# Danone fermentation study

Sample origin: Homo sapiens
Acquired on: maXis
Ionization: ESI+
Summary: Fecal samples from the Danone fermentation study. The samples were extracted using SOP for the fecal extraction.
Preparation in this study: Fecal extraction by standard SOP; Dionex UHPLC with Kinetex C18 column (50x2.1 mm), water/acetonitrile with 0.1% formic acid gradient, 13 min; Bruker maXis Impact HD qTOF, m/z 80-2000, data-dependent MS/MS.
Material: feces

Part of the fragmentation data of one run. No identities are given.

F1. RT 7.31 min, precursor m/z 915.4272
789.9869:0.076
677.9742:0.062
604.3170:0.011
603.3181:0.051
602.3133:0.292
601.3115:1.000
565.9619:0.042
545.2532:0.026
543.9528:0.014
527.2399:0.042
501.2567:0.012
500.2542:0.011
499.2432:0.030
471.1703:0.011
454.9361:0.013
453.9510:0.015
348.9701:0.011
321.9305:0.026
319.9380:0.020
315.0937:0.068
259.0349:0.043
256.9667:0.013
254.9719:0.011
250.9133:0.014
247.9337:0.036
229.9212:0.016
213.0257:0.014
179.0682:0.036

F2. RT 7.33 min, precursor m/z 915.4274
789.9894:0.073
677.9725:0.051
603.3190:0.061
602.3164:0.328
601.3127:1.000
565.9594:0.034
546.2568:0.011
545.2513:0.029
527.2387:0.039
499.2452:0.023
471.1751:0.015
453.9447:0.016
433.9467:0.010
341.9391:0.015
339.9400:0.012
321.9283:0.030
316.0980:0.013
315.0963:0.095
259.0356:0.051
248.9148:0.013
247.9329:0.034
245.9364:0.010
179.0688:0.048

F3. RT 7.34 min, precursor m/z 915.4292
789.9915:0.062
677.9763:0.073
603.3173:0.069
602.3147:0.350
601.3118:1.000
601.2028:0.018
565.9585:0.034
545.9521:0.024
545.2482:0.038
528.2415:0.011
527.2363:0.041
500.2541:0.011
499.2457:0.036
471.1827:0.021
453.9443:0.018
443.1858:0.022
433.9413:0.014
339.9412:0.017
321.9285:0.029
319.9315:0.015
315.0953:0.084
259.0351:0.053
256.9673:0.012
250.9075:0.011
247.9279:0.031
245.9339:0.017
231.0396:0.012
179.0689:0.031

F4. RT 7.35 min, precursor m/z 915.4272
911.6244:0.012
789.9896:0.090
677.9771:0.058
675.9711:0.012
657.9653:0.016
603.3198:0.064
602.3161:0.331
601.3120:1.000
601.1982:0.021
565.9525:0.017
546.2584:0.012
545.2462:0.030
527.2347:0.031
499.2472:0.027
471.1750:0.020
453.9472:0.016
443.1816:0.018
339.9396:0.019
321.9276:0.030
319.9318:0.022
315.0969:0.050
299.9252:0.017
259.0353:0.047
250.9113:0.022
247.9325:0.067
245.9350:0.017
229.9226:0.016
179.0689:0.039

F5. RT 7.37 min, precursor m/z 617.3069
617.3071:1.000
615.5820:0.067
615.4344:0.265
615.3939:0.106
614.6118:0.106
614.4159:0.214
604.4036:0.063
601.4988:0.065
574.3939:0.084
561.2397:0.120
449.2929:0.067
437.0934:0.060
401.2849:0.188
400.1870:0.077
397.3863:0.060
383.2753:0.072
354.7306:0.063
351.9718:0.067
344.1714:0.070
343.1463:0.063
337.1062:0.065
269.1390:0.202
261.7124:0.063
261.1138:0.063
203.1023:0.065
142.9372:0.087
115.9624:0.067
87.0464:0.205

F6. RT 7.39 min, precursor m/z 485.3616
485.3550:0.592
483.3804:1.000
483.3304:0.144
483.2996:0.054
482.3612:0.160
482.2897:0.102
482.2426:0.046
468.3287:0.048
467.3905:0.044
466.3892:0.079
430.3831:0.044
423.3419:0.063
365.9314:0.060
329.3058:0.042
325.1393:0.054
296.1389:0.077
275.2126:0.044
269.1771:0.052
227.0822:0.062
196.8903:0.062
179.0638:0.052
176.1449:0.077
171.0621:0.062
163.0730:0.054
135.0794:0.046
120.0766:0.042
107.0854:0.054
88.0496:0.050

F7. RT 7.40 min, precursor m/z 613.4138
613.4148:1.000
611.3859:0.103
611.3432:0.097
610.4343:0.109
610.3146:0.077
605.6456:0.067
602.4197:0.081
601.4160:0.099
595.3138:0.073
561.2492:0.071
554.4076:0.071
425.2678:0.065
399.2221:0.057
389.7849:0.071
383.2834:0.061
295.2267:0.081
273.1894:0.067
262.1235:0.061
247.1614:0.059
215.1488:0.065
213.9770:0.059
202.9718:0.055
199.0120:0.089
180.9880:0.065
154.1270:0.055
145.1035:0.055
117.0916:0.121
102.0550:0.067

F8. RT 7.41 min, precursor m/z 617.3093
617.3058:1.000
615.7432:0.026
615.4184:0.047
614.9617:0.036
614.8892:0.022
614.4047:0.071
613.9102:0.031
613.4211:0.049
596.8811:0.023
561.2385:0.024
544.2661:0.024
454.4799:0.028
389.1721:0.028
337.1114:0.046
333.0943:0.024
315.0992:0.061
276.8895:0.025
275.0290:0.026
269.1368:0.064
259.0301:0.026
233.1734:0.037
177.1115:0.024
151.1122:0.022
136.1138:0.022
117.0966:0.022
108.0605:0.021
89.0565:0.024
87.0399:0.028

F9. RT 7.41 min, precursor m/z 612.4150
612.4154:1.000
609.9277:0.042
609.3672:0.052
609.3406:0.042
595.3181:0.039
555.2772:0.025
543.2303:0.027
495.2673:0.029
435.3705:0.026
337.1045:0.025
333.0987:0.021
331.7349:0.026
315.0978:0.042
273.1913:0.021
215.1466:0.081
210.1289:0.024
195.0585:0.031
186.1268:0.036
180.9883:0.061
177.1655:0.028
175.1371:0.059
175.1123:0.022
167.0712:0.021
152.9929:0.042
117.0951:0.035
116.0651:0.022
115.0743:0.040
101.0994:0.022

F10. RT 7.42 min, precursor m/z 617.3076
617.3076:1.000
615.4269:0.062
614.4254:0.037
613.9240:0.042
597.3220:0.015
564.0734:0.015
562.2430:0.022
561.2393:0.032
515.2297:0.018
487.1788:0.037
479.7388:0.016
401.2876:0.022
389.1702:0.043
333.1865:0.021
333.1111:0.027
331.0932:0.020
315.0968:0.108
298.9715:0.017
287.9664:0.015
269.1333:0.062
259.0371:0.022
235.1638:0.015
199.1759:0.015
195.0603:0.017
191.1073:0.015
180.0791:0.017
127.1057:0.017
101.0705:0.015

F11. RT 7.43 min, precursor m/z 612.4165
612.4171:1.000
610.5778:0.036
610.4474:0.047
609.9329:0.105
609.3568:0.053
609.3203:0.041
608.8690:0.043
604.0136:0.046
595.3215:0.067
522.2427:0.047
520.4178:0.036
466.1835:0.040
405.1783:0.042
389.2621:0.058
371.2376:0.034
349.1750:0.044
291.2100:0.034
275.0235:0.048
273.1838:0.046
269.1364:0.057
259.0323:0.053
244.1642:0.045
233.1838:0.035
215.1411:0.042
155.0662:0.039
151.1137:0.040
117.0914:0.082
109.1073:0.038

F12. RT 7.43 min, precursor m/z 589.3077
589.3105:1.000
587.4045:0.117
586.3818:0.157
495.9837:0.099
415.2003:0.094
397.2223:0.175
323.1399:0.114
313.2936:0.089
310.3087:0.132
295.2279:0.096
265.1134:0.102
261.1477:0.084
245.1000:0.140
204.1489:0.084
195.1439:0.086
189.0356:0.129
175.1324:0.188
175.0974:0.107
173.1150:0.129
157.1219:0.102
145.8433:0.109
142.9469:0.147
117.0902:0.223
115.0742:0.089
108.0888:0.201
99.0819:0.094
87.0431:0.104
79.0648:0.089

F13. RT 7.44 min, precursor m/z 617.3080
617.3045:1.000
615.4390:0.181
614.9451:0.043
614.4249:0.066
613.9161:0.089
613.4272:0.055
612.3833:0.040
561.2376:0.054
543.2252:0.050
515.2435:0.052
499.3671:0.048
487.1781:0.040
401.2906:0.064
400.6593:0.037
389.1815:0.048
349.1234:0.044
337.0953:0.054
333.1020:0.050
331.0918:0.089
315.0934:0.090
269.1344:0.130
259.0336:0.085
231.1454:0.044
195.0630:0.055
188.1007:0.042
179.0675:0.061
137.0610:0.040
135.1217:0.053

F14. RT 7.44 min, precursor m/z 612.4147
612.4125:1.000
610.4318:0.036
610.3264:0.064
609.3918:0.109
609.3259:0.143
604.3936:0.035
601.4058:0.034
596.3206:0.038
543.2256:0.034
515.3904:0.040
505.3506:0.065
472.2902:0.050
420.9495:0.034
387.2508:0.033
321.2049:0.041
317.1701:0.042
315.0932:0.036
302.1715:0.033
295.2270:0.034
283.1516:0.033
273.1903:0.073
269.1310:0.058
265.1209:0.079
209.0614:0.108
180.9926:0.036
168.1374:0.034
149.0613:0.035
124.9396:0.035

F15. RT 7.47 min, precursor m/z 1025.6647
1025.6610:1.000
1023.5887:0.045
1022.7206:0.047
1021.7158:0.066
1021.6474:0.056
1020.7104:0.034
980.6573:0.059
979.6662:0.054
923.6258:0.027
749.6034:0.033
734.4114:0.037
617.2999:0.041
552.3170:0.073
551.3188:0.141
535.3999:0.035
505.2498:0.034
504.0747:0.034
499.4116:0.057
499.3672:0.061
499.3094:0.046
497.3725:0.067
481.3887:0.036
447.1683:0.034
256.1255:0.027
214.9319:0.027
207.1195:0.068
190.1182:0.029
107.0849:0.027

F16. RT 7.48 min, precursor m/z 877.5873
877.5944:1.000
875.5901:0.267
875.4173:0.071
874.5813:0.193
873.6330:0.130
873.5800:0.162
857.6100:0.058
828.6197:0.046
705.4599:0.063
565.3373:0.058
561.3007:0.053
551.3014:0.086
537.3047:0.046
499.3655:0.049
427.2311:0.045
420.2992:0.046
403.2916:0.059
335.2279:0.061
319.2400:0.068
310.2682:0.102
309.2734:0.049
289.1742:0.048
288.0801:0.046
267.1147:0.053
215.0655:0.054
213.1308:0.053
183.1401:0.053
142.9468:0.071

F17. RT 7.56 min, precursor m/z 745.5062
745.5133:1.000
743.4712:0.091
742.4780:0.076
737.4567:0.045
707.9172:0.041
688.4460:0.042
647.3615:0.038
630.4760:0.039
629.4630:0.039
597.4524:0.046
477.2530:0.045
441.2730:0.041
429.3712:0.041
412.2912:0.041
401.2148:0.049
367.2442:0.038
349.3549:0.045
337.1194:0.048
310.2832:0.039
305.2087:0.041
235.0078:0.044
217.1045:0.042
205.1304:0.054
203.1784:0.041
155.0802:0.039
149.1304:0.054
149.0895:0.038
133.0858:0.044

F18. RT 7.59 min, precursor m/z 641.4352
641.4356:1.000
639.4611:0.081
638.9487:0.043
638.8772:0.033
634.0566:0.027
630.9617:0.031
630.4472:0.070
510.9268:0.033
429.3574:0.032
349.2034:0.028
338.1003:0.043
337.1017:0.149
326.2044:0.030
325.1967:0.171
313.2094:0.050
257.2097:0.028
249.1442:0.026
239.2394:0.025
233.1756:0.031
226.9450:0.034
193.1054:0.028
186.1991:0.043
186.1220:0.043
177.1135:0.035
173.1155:0.027
117.0902:0.073
87.0432:0.025
81.0285:0.040

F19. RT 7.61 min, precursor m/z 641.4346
641.4364:1.000
639.4598:0.118
638.9576:0.094
638.6351:0.039
638.4937:0.040
638.3901:0.037
631.4542:0.039
630.9448:0.046
630.4358:0.030
570.7929:0.035
563.9062:0.027
423.3821:0.042
384.1776:0.034
357.2752:0.034
338.1060:0.036
337.1100:0.182
331.2182:0.032
326.1976:0.040
325.1973:0.383
302.7079:0.035
302.2091:0.071
273.1944:0.043
255.1571:0.044
193.1548:0.029
186.1224:0.033
175.1358:0.055
124.1193:0.028
117.0897:0.137

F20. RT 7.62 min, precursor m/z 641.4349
641.4373:1.000
639.4755:0.058
639.4103:0.085
639.3147:0.039
638.9568:0.067
638.4341:0.059
630.9367:0.033
630.4627:0.039
604.3663:0.037
537.4850:0.032
447.2784:0.033
387.2143:0.042
338.1041:0.038
337.1082:0.110
326.2036:0.043
325.1984:0.103
324.0837:0.044
302.2176:0.044
281.2743:0.032
255.1508:0.044
233.1755:0.055
215.1465:0.062
209.1245:0.033
186.0475:0.041
175.1310:0.071
133.0853:0.057
117.0886:0.081
101.0713:0.031

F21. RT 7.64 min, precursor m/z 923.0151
923.0142:1.000
790.9948:0.066
789.9913:0.481
678.9794:0.059
677.9764:0.264
675.9780:0.041
657.9699:0.038
566.9660:0.040
565.9632:0.162
563.9675:0.041
545.9583:0.070
454.9321:0.037
453.9504:0.057
451.9577:0.030
433.9441:0.066
431.9487:0.032
342.9159:0.031
341.9409:0.032
339.9464:0.036
321.9298:0.141
319.9329:0.049
299.9283:0.055
266.9266:0.034
250.9116:0.055
247.9325:0.163
245.9377:0.056
229.9234:0.060
185.9514:0.036

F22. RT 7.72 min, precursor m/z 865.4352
865.4223:0.046
863.6535:0.059
863.5272:0.414
862.6138:0.073
862.5461:0.051
861.5843:0.069
689.2197:0.044
637.6525:0.047
553.3993:0.049
553.3273:0.053
552.3177:0.166
551.3204:1.000
549.3838:0.065
483.3817:0.075
465.3648:0.073
454.3353:0.044
450.9188:0.041
365.1326:0.049
349.2030:0.042
337.1042:0.071
331.1315:0.042
296.2390:0.041
273.1437:0.044
268.0562:0.040
195.0714:0.049
141.0943:0.042
121.1026:0.040
86.0966:0.046

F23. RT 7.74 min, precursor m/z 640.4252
640.4293:1.000
638.4047:0.085
637.9520:0.095
637.4267:0.155
637.3545:0.072
580.8823:0.082
573.3458:0.097
561.2164:0.085
543.3599:0.070
533.3698:0.075
465.3756:0.075
406.2317:0.075
400.3100:0.077
357.2604:0.150
337.1028:0.292
325.1960:0.209
307.9966:0.112
301.7005:0.075
283.2668:0.102
273.1835:0.072
217.1054:0.070
215.1385:0.070
211.0955:0.105
209.1286:0.095
149.0572:0.087
140.0729:0.087
95.0872:0.082
81.0713:0.072

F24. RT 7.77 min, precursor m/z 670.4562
670.4555:1.000
668.4897:0.104
667.9819:0.079
667.8912:0.033
667.5131:0.153
667.4529:0.063
659.9710:0.036
648.4172:0.029
630.3074:0.031
569.2827:0.031
553.2925:0.029
525.3734:0.029
459.2926:0.034
365.1289:0.067
325.1987:0.044
273.2419:0.029
219.1419:0.029
210.1555:0.033
198.1215:0.035
197.0578:0.047
193.1495:0.037
175.1278:0.052
167.0609:0.034
151.1118:0.031
117.0944:0.055
113.0940:0.036
99.0828:0.046
81.0331:0.057

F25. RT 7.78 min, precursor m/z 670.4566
670.4566:1.000
668.4880:0.194
667.9794:0.115
667.5176:0.142
660.4577:0.047
659.9616:0.048
656.4476:0.035
617.1746:0.032
593.8541:0.042
571.3544:0.044
479.3424:0.034
447.8134:0.032
411.3736:0.032
411.1390:0.050
365.1356:0.042
337.1051:0.047
325.2108:0.044
302.2125:0.031
273.1853:0.054
244.1682:0.037
217.1803:0.036
215.1469:0.116
192.9221:0.032
182.9984:0.041
175.1331:0.081
117.0906:0.172
99.0785:0.041
81.0291:0.068

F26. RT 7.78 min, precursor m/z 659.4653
657.4418:0.146
656.4261:0.161
643.4562:0.112
623.3174:0.146
619.8653:0.097
603.4150:0.097
447.2839:0.094
407.2968:0.125
337.1173:0.088
331.7206:0.097
303.2184:0.134
302.7121:0.131
302.2085:0.158
300.7454:0.103
277.0718:0.119
273.1809:0.109
244.1681:0.149
243.1203:0.097
233.1782:0.106
215.1458:0.635
186.1239:0.283
175.1328:0.428
157.1204:0.152
133.0842:0.085
117.0888:1.000
115.0749:0.091
99.0781:0.264
81.0316:0.188

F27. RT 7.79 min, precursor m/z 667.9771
667.9677:0.599
666.4393:0.455
665.5101:0.705
665.4447:1.000
664.4000:0.333
661.4619:0.303
659.4645:0.250
621.4206:0.326
573.3701:0.250
429.2878:0.303
423.3606:0.288
365.1343:0.455
339.1131:0.258
325.1971:0.773
311.2895:0.303
278.0785:0.311
273.1908:0.311
233.1778:0.402
229.1479:0.318
215.1492:0.296
213.1502:0.250
206.1415:0.265
186.1250:0.258
175.1291:0.500
166.1239:0.280
145.1254:0.258
142.9539:0.341
117.0910:0.765

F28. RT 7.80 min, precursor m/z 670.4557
670.4572:1.000
668.5235:0.083
668.4748:0.081
667.9818:0.157
667.6456:0.021
667.5189:0.079
667.4794:0.039
667.4337:0.029
667.3736:0.024
647.6391:0.030
646.8738:0.022
576.4006:0.028
561.3678:0.025
544.8718:0.019
464.3446:0.019
389.2457:0.019
366.1471:0.032
365.1371:0.038
329.6738:0.022
325.2022:0.033
312.9775:0.019
302.2173:0.022
267.1547:0.019
233.1758:0.029
215.1446:0.060
195.0649:0.019
186.1248:0.072
117.0928:0.054

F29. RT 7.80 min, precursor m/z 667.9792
667.9712:0.771
666.4385:0.507
665.6215:0.271
665.4270:0.833
665.3522:0.305
663.4284:0.368
659.9663:0.375
644.0739:0.271
598.8364:0.215
428.2804:0.222
366.1477:0.257
365.1369:0.840
365.1002:0.229
351.2504:0.264
328.7543:0.229
325.1954:0.333
302.2006:0.264
279.0527:0.312
244.1643:1.000
227.1295:0.222
215.1503:0.319
207.0949:0.215
175.1321:0.292
157.1252:0.208
139.1110:0.326
119.0859:0.458
117.0886:0.695
115.0481:0.236

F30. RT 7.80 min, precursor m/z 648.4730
646.4764:0.071
645.4211:0.028
530.3348:0.026
523.3901:0.032
458.3359:0.028
425.2960:0.026
392.7521:0.031
366.1458:0.038
338.1088:0.120
337.1039:1.000
329.0765:0.028
311.2556:0.026
305.1332:0.028
291.2161:0.045
273.2231:0.027
262.2044:0.027
233.1791:0.082
204.1541:0.076
204.1223:0.031
194.0951:0.029
175.1339:0.269
166.1274:0.048
146.1146:0.060
137.1053:0.051
117.0916:0.250
115.0774:0.091
113.1299:0.026
99.0799:0.093

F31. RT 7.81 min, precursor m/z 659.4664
659.4685:0.215
657.4547:0.115
656.9592:0.094
656.5470:0.092
505.3366:0.117
389.2449:0.100
371.2554:0.103
314.2034:0.115
313.1927:0.142
302.7045:0.138
291.2148:0.180
273.1878:0.301
244.1700:0.341
233.1748:0.282
215.1454:0.439
206.1407:0.136
197.1131:0.130
186.1240:1.000
183.2095:0.100
176.1352:0.274
175.1323:0.642
175.0513:0.098
157.1022:0.176
119.0983:0.115
117.0895:0.935
101.0969:0.109
99.0791:0.172
81.0305:0.178

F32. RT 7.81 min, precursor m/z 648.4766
646.4928:0.034
645.4010:0.022
639.4417:0.023
602.4197:0.022
586.7076:0.022
513.4652:0.023
489.2548:0.024
488.3637:0.022
433.1571:0.025
407.3125:0.028
338.1098:0.147
337.2697:0.025
337.1037:1.000
337.0056:0.025
291.2176:0.049
251.1880:0.032
234.1833:0.037
233.1766:0.139
216.1815:0.024
204.1573:0.070
175.1307:0.247
159.1310:0.026
157.1236:0.054
149.1336:0.025
146.1103:0.023
122.1054:0.023
117.0910:0.258
79.0532:0.024

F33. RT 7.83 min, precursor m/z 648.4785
645.4279:0.063
349.2550:0.041
338.1076:0.088
337.1035:1.000
291.2197:0.050
290.7982:0.042
265.1079:0.027
262.7042:0.032
262.1924:0.037
234.1887:0.039
233.1696:0.043
231.9171:0.027
231.1144:0.030
212.1549:0.027
209.1306:0.032
204.1550:0.039
175.1337:0.175
166.1294:0.101
166.0684:0.032
159.1372:0.028
158.1257:0.032
157.1190:0.040
149.1092:0.028
133.0935:0.039
118.0954:0.067
117.0900:0.268
115.0707:0.052
99.0833:0.046

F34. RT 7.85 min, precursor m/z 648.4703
646.4413:0.033
645.4868:0.063
645.3895:0.052
641.4033:0.081
621.3995:0.035
612.4653:0.037
517.3635:0.032
425.3117:0.037
338.1118:0.138
337.1059:1.000
337.0463:0.035
336.9897:0.040
291.2210:0.038
262.1913:0.042
245.9145:0.040
234.1775:0.038
233.1746:0.179
207.1417:0.048
204.1582:0.057
175.1332:0.251
172.9951:0.031
167.1101:0.054
166.1273:0.048
137.1012:0.035
118.0898:0.045
117.0903:0.103
101.0949:0.070
99.0796:0.076

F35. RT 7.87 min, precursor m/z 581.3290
581.3334:1.000
579.6818:0.068
579.5861:0.090
578.3352:0.104
578.2924:0.065
577.3975:0.088
529.4874:0.063
481.2866:0.059
475.3398:0.083
415.2787:0.063
395.1364:0.054
337.1012:0.099
333.1924:0.054
305.1669:0.056
305.1374:0.135
300.1892:0.090
297.0979:0.056
242.2851:0.090
236.2083:0.095
229.1383:0.065
211.1153:0.065
177.0190:0.088
173.1299:0.088
145.9289:0.070
145.0852:0.054
118.0851:0.070
101.0684:0.056
99.0452:0.054

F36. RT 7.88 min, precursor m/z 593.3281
593.3297:1.000
591.4127:0.155
575.4715:0.037
573.4450:0.038
569.3155:0.033
547.3751:0.046
539.2900:0.053
537.2711:0.109
499.2909:0.034
481.1990:0.057
430.8916:0.032
429.2997:0.049
401.2858:0.034
357.0665:0.032
337.1052:0.052
327.3477:0.032
315.2421:0.039
310.3156:0.061
309.3277:0.047
293.1725:0.032
279.2342:0.038
259.0274:0.047
257.0273:0.074
213.1449:0.034
142.9480:0.031
95.0773:0.041
95.0469:0.032
82.0396:0.040

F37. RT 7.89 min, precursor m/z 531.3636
531.3713:1.000
529.4156:0.238
529.3536:0.139
528.3745:0.086
512.3641:0.056
509.1086:0.060
497.4515:0.067
461.7617:0.079
405.2875:0.065
309.1340:0.065
289.1516:0.111
281.1780:0.079
252.1774:0.060
247.1634:0.060
223.2266:0.065
197.1304:0.056
195.0923:0.062
189.1754:0.072
186.9904:0.056
176.0954:0.058
141.1652:0.056
131.0644:0.079
117.0938:0.062
115.0723:0.069
113.0976:0.072
85.0996:0.056
83.0871:0.074
81.0601:0.062

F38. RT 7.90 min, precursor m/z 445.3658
445.3708:1.000
443.3606:0.202
428.3673:0.082
427.3562:0.111
427.3064:0.080
426.3508:0.082
425.3380:0.225
411.3231:0.090
410.3457:0.077
397.3406:0.111
391.3344:0.082
372.2166:0.082
299.1257:0.093
290.8376:0.080
287.9914:0.082
287.2875:0.074
275.2828:0.074
275.0576:0.080
227.1374:0.069
219.1780:0.082
209.1349:0.106
171.0136:0.085
163.1151:0.106
152.1174:0.080
123.0766:0.074
110.0717:0.074
109.1003:0.146
97.1007:0.085

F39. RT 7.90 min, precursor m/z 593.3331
593.3292:1.000
591.4770:0.095
591.3871:0.182
590.4155:0.079
589.4123:0.070
586.1271:0.070
554.4245:0.081
537.2651:0.157
528.5604:0.087
463.1885:0.073
399.1749:0.089
389.3166:0.092
361.0926:0.079
337.1067:0.108
327.3342:0.092
310.3157:0.079
279.1593:0.100
229.0018:0.081
221.0000:0.076
199.1472:0.068
193.1432:0.068
182.8927:0.087
168.0126:0.076
161.0567:0.070
156.0775:0.076
127.9620:0.081
123.1146:0.119
97.1008:0.152

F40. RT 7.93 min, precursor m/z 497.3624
497.3585:1.000
495.8299:0.130
495.5656:0.199
495.3832:0.126
495.3423:0.217
494.5645:0.148
494.3553:0.184
494.2791:0.087
491.0049:0.090
481.3814:0.084
479.3801:0.096
473.1478:0.087
442.3330:0.102
439.3166:0.151
421.3080:0.238
383.3167:0.108
382.2896:0.084
381.2809:0.380
356.8961:0.081
312.2448:0.093
265.2048:0.093
217.1583:0.105
201.1490:0.123
197.1148:0.102
193.1241:0.090
191.1859:0.093
170.0042:0.087
163.1418:0.087

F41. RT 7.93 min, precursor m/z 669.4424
669.4501:1.000
667.5054:0.350
667.4467:0.136
667.3870:0.117
666.9632:0.078
666.4398:0.191
659.8544:0.086
510.8735:0.102
391.2934:0.086
388.7732:0.094
369.2037:0.084
366.1329:0.175
365.1365:0.232
359.3041:0.084
338.1089:0.102
337.1132:0.099
325.1999:0.120
323.0702:0.125
319.7406:0.084
297.1964:0.086
281.1356:0.086
267.1658:0.078
259.1600:0.086
219.1310:0.076
139.0752:0.078
121.0645:0.084
118.1020:0.084
100.0836:0.086

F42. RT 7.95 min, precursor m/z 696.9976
695.4647:1.000
695.2264:0.640
693.4731:0.937
688.9892:0.703
688.5019:0.687
677.4485:0.453
661.4381:0.468
656.5533:0.547
533.3563:0.468
465.3975:0.578
459.3218:0.437
446.2944:0.406
407.3073:0.531
330.2424:0.468
308.7379:0.547
288.0172:0.437
286.2650:0.422
247.0494:0.406
236.2407:0.422
233.1770:0.734
229.0304:0.422
186.1163:0.468
185.1264:0.484
180.0575:0.453
137.0607:0.547
133.1030:0.437
99.0844:0.531
81.0280:0.468

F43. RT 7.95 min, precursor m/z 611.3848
609.4789:0.863
609.4380:0.959
609.4063:0.657
609.3105:0.548
608.8721:0.534
605.8462:0.479
604.0536:0.411
529.3883:0.479
433.2133:0.425
425.3354:0.671
382.7431:0.534
368.3112:0.425
287.1767:0.479
258.1611:1.000
233.1716:0.479
229.1436:0.493
213.1509:0.507
210.9564:0.397
203.1310:0.493
200.1234:0.712
185.1156:0.411
175.1301:0.438
163.1488:0.466
162.0297:0.411
151.0353:0.411
112.0530:0.411
109.1048:0.740
87.0466:0.987

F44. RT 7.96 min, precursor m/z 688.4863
688.4902:0.375
686.4606:0.375
686.2910:0.194
685.6620:0.185
685.5365:0.232
685.4642:0.472
651.4741:0.185
628.5138:0.190
556.4141:0.176
497.2665:0.194
479.2629:0.241
448.8256:0.185
426.1466:0.171
326.1452:0.194
320.7573:0.199
291.2153:0.384
273.1900:0.278
235.1611:0.236
233.1699:0.315
215.1480:0.732
197.0042:0.190
186.1284:1.000
175.1314:0.505
173.9841:0.171
150.9990:0.232
149.1369:0.171
117.0892:0.824
99.0813:0.356

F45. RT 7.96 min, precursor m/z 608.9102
608.9137:0.256
606.4960:0.154
605.1374:0.115
603.4130:0.247
597.3680:0.154
589.4870:0.198
588.3884:0.181
586.4227:0.203
562.4251:0.123
516.3923:0.141
480.2614:0.145
454.3257:0.128
432.7849:0.123
430.7425:0.115
423.3445:0.123
377.2604:0.115
366.7764:0.115
366.1619:0.132
302.3015:0.119
298.2416:0.119
258.1507:0.141
255.2397:0.141
203.1223:0.181
200.1209:0.150
99.0780:0.119
87.0450:1.000

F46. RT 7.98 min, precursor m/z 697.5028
697.5103:1.000
695.5309:0.294
695.0290:0.211
694.4308:0.201
688.3220:0.186
680.4655:0.186
621.4240:0.309
611.4122:0.217
593.3420:0.180
563.3907:0.180
561.3671:0.196
505.3316:0.320
487.3398:0.247
389.2652:0.175
381.1382:0.247
371.2516:0.211
337.1000:0.392
310.3095:0.186
302.2084:0.253
291.2155:0.325
288.0406:0.201
233.1687:0.459
186.1243:0.546
176.1375:0.258
175.1332:0.417
145.1059:0.268
117.0919:0.572
99.0812:0.201

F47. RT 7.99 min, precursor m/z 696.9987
697.0033:1.000
695.0190:0.250
694.5355:0.105
693.4930:0.117
693.4370:0.151
684.3439:0.105
588.3619:0.102
527.3433:0.111
505.3206:0.130
485.3778:0.108
337.1145:0.145
302.7098:0.117
302.2052:0.161
293.2041:0.105
273.1895:0.157
270.7116:0.114
257.0414:0.102
233.1712:0.262
205.1973:0.111
175.1369:0.179
159.1510:0.157
149.1032:0.102
119.0840:0.142
117.0916:0.451
100.0851:0.102

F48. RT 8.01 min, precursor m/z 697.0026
697.0039:1.000
695.4880:0.186
694.5157:0.263
693.4475:0.150
689.4964:0.158
688.4952:0.332
680.4668:0.154
639.9679:0.138
513.3491:0.170
509.2682:0.162
447.2961:0.251
446.2954:0.138
397.2156:0.146
380.2660:0.142
355.3071:0.134
312.2847:0.146
302.7091:0.211
273.1584:0.215
244.1614:0.279
233.1731:0.283
215.1427:0.389
195.0071:0.142
186.1259:0.251
175.1318:0.717
157.1031:0.154
118.0928:0.227
117.0888:0.599
99.0787:0.202

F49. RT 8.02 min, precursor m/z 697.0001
696.9952:0.933
695.4039:0.173
694.5212:0.178
693.4643:0.187
688.5048:0.196
679.4647:0.298
678.0172:0.249
621.4178:0.160
563.3836:0.182
523.5421:0.213
506.3386:0.196
505.3424:0.160
447.2972:0.267
389.2512:0.320
311.2973:0.280
302.7096:0.342
302.2058:0.293
291.2124:0.280
265.1816:0.156
244.1687:0.178
233.1799:0.253
215.1454:0.373
186.1231:0.213
175.1328:0.476
138.1823:0.222
124.0895:0.164
117.0929:1.000
99.0753:0.227

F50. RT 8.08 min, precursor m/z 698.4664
698.4641:1.000
696.4870:0.351
696.3644:0.086
695.5418:0.083
695.4572:0.260
694.4450:0.096
672.7755:0.089
536.1781:0.094
529.9639:0.099
447.2803:0.083
389.2573:0.164
387.2690:0.086
360.8071:0.096
349.1869:0.099
337.1021:0.206
331.2349:0.105
322.1153:0.094
302.2090:0.086
275.0887:0.083
244.1692:0.139
244.1334:0.150
233.1748:0.158
233.1508:0.099
191.1427:0.083
175.1351:0.089
117.0898:0.236
107.0790:0.091
85.0666:0.102

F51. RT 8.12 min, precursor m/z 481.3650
481.3668:1.000
479.3446:0.099
478.9635:0.026
463.0941:0.032
437.3394:0.025
407.3111:0.019
403.0490:0.021
393.3098:0.073
385.3844:0.046
379.2341:0.028
358.2898:0.029
354.3157:0.021
352.0559:0.029
311.2910:0.039
295.1463:0.018
278.1878:0.019
229.2017:0.024
227.2199:0.018
222.1783:0.019
219.0005:0.021
217.1190:0.032
213.9466:0.025
209.1578:0.020
173.0923:0.018
151.0823:0.022
141.0895:0.019
135.1247:0.025
127.0494:0.021
